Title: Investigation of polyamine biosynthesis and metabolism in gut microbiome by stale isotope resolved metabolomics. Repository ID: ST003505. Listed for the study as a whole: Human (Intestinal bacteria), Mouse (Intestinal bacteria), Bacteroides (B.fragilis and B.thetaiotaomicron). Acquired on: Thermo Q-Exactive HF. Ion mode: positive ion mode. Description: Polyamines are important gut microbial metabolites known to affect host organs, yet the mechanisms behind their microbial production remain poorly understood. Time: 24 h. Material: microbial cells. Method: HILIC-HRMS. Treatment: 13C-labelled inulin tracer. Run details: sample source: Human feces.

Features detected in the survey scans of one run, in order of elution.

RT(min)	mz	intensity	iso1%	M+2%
15.59	80.050	2.4e6	-	-
15.59	73.065	1.9e6	-	-
15.59	136.021	1.3e6	-	-
15.59	101.060	6.0e5	-	-
15.62	175.111	4.0e5	-	-
15.62	73.065	1.3e6	-	-
15.64	84.081	8.1e5	-	-
15.64	70.066	2.0e6	-	-
15.65	349.230	5.3e5	13	10
15.67	136.021	1.6e6	-	-
15.67	139.112	7.8e5	-	-
15.67	128.101	6.8e5	-	-
15.67	132.104	6.7e5	-	-
15.67	146.092	5.3e5	-	-
15.67	129.104	5.0e5	-	-
15.67	175.111	4.8e5	-	-
15.67	133.107	4.8e5	-	-
15.67	148.108	3.7e5	-	-
15.67	128.082	2.4e5	-	-
15.67	131.111	2.3e5	-	-
15.68	134.111	2.8e5	-	-
15.69	80.050	2.2e6	-	-
15.69	73.065	1.7e6	-	-
15.70	74.097	2.4e6	-	-
15.70	70.066	2.3e6	-	-
15.70	145.108	1.3e6	-	-
15.70	146.165	1.1e6	12	-
15.70	148.172	9.3e5	13	8
15.70	131.101	8.7e5	-	-
15.70	128.071	7.2e5	-	-
15.70	174.087	6.0e5	13	-
15.70	175.125	3.9e5	-	-
15.70	116.017	2.2e5	-	-
15.70	136.021	1.8e6	-	-
15.70	103.132	7.1e5	-	-
15.70	180.135	4.2e5	-	-
15.70	197.101	3.4e5	-	-
15.70	158.092	3.3e5	-	-
15.70	319.284	2.2e5	-	-
15.73	73.065	1.3e6	-	-
